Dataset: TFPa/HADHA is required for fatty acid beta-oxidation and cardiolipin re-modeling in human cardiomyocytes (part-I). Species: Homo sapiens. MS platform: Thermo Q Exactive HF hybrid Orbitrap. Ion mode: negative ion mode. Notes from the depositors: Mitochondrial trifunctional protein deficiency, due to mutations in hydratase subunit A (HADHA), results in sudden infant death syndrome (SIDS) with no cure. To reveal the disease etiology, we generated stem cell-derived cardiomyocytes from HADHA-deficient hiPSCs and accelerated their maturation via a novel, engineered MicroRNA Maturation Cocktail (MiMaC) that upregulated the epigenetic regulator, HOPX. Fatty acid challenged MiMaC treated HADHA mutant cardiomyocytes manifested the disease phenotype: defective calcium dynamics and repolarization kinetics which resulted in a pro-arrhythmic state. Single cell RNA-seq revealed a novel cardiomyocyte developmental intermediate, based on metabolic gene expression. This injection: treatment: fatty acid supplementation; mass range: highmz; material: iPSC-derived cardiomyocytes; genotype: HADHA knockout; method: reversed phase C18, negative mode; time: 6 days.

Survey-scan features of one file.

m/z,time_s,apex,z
1756.1645,293,1.8e4,1
1997.9169,293,1.7e4,-
1660.1527,294,1.3e5,1
1946.9007,294,8.6e4,1
1693.1452,294,5.6e4,1
1972.4091,294,5.2e4,1
1984.9151,294,4.9e4,1
1630.1220,294,4.7e4,1
1603.1094,294,4.0e4,-
1907.8782,294,2.2e4,2
1742.1526,294,2.1e4,1
1985.4158,294,3.8e4,1
1516.1453,294,3.4e4,1
1946.3966,294,8.2e4,1
1707.1589,294,6.7e4,1
1920.8912,294,3.7e4,-
1642.1154,294,1.0e5,1
1959.4046,294,9.1e4,2
1732.1253,294,2.1e4,-
1360.9157,294,1.7e4,1
1431.0430,294,3.8e4,1
1553.1533,294,2.8e4,-
1579.1465,295,7.4e4,-
1659.1441,295,4.5e4,-
1282.0098,295,3.0e4,1
1933.8970,295,1.1e5,2
1274.0055,296,1.8e4,1
1921.3889,296,7.1e4,-
1530.6086,296,3.6e4,1
1575.3843,296,3.6e4,1
1936.9104,296,3.1e4,-
1895.8757,296,1.9e4,2
1533.1619,296,1.1e5,1
1553.0887,296,3.8e4,-
1889.4010,296,3.5e4,1
1573.8931,296,3.4e4,2
1888.8992,296,3.3e4,1
1429.0231,296,2.5e4,1
1733.1310,296,2.3e4,-
1519.1509,297,2.5e4,1
1921.8949,297,9.1e4,-
1285.0294,297,7.6e4,1
1629.1093,297,3.0e4,-
1912.8956,297,1.8e4,-
1922.3950,297,9.5e4,1
1552.0926,297,5.6e4,-
1793.7319,297,1.9e4,-
1399.9385,297,2.8e4,2
1248.8023,297,1.8e4,-
1922.9001,298,9.9e4,1
1316.8052,298,2.1e4,-
1478.0228,298,1.0e5,1
1589.1033,298,6.8e4,1
1532.0987,298,4.2e4,-
1299.7796,298,3.5e4,1
1424.0221,298,5.6e4,1
1682.1543,298,3.3e4,1
1500.2994,298,2.9e4,1
1565.0777,298,2.8e4,-
1247.7981,298,2.7e4,-
1668.1451,298,2.6e4,1
1937.4072,298,2.3e4,-
1450.0290,298,2.1e4,1
1792.7349,298,1.7e4,-
1475.0340,299,3.0e4,1
1948.9132,299,6.5e4,1
1948.4148,300,6.0e4,1
1986.9240,300,1.8e4,-
1708.1756,300,6.4e4,1
1960.9206,300,6.1e4,2
1694.1577,300,6.1e4,1
1616.1073,300,5.6e4,-
1676.1889,300,4.8e4,1
1362.9350,300,3.3e4,1
1483.0740,300,2.5e4,-
1673.1581,300,2.3e4,1
1671.0845,300,2.3e4,-
1680.1359,300,2.0e4,1
1565.0975,300,8.7e4,1
1553.1231,300,3.7e4,-
1559.1260,301,1.1e5,-
1564.1426,301,1.8e4,-
1548.3353,301,1.7e4,-
1617.0966,301,5.3e4,1
1258.0298,301,9.7e4,1
1455.0276,301,3.3e4,-
1607.1149,301,2.1e4,-
1486.0769,301,3.3e4,-
1441.0168,302,1.7e4,-
1284.0455,302,6.7e4,1
1253.8142,302,5.8e4,1
1616.0845,302,5.8e4,-
1466.0456,302,4.1e4,1
1454.0192,302,3.1e4,-
1273.0199,302,7.2e4,1
1592.1020,302,4.2e4,1
1439.0125,302,4.1e4,1
1567.1000,302,4.1e4,-
1604.0928,302,1.2e5,1
1576.0486,302,1.2e5,1
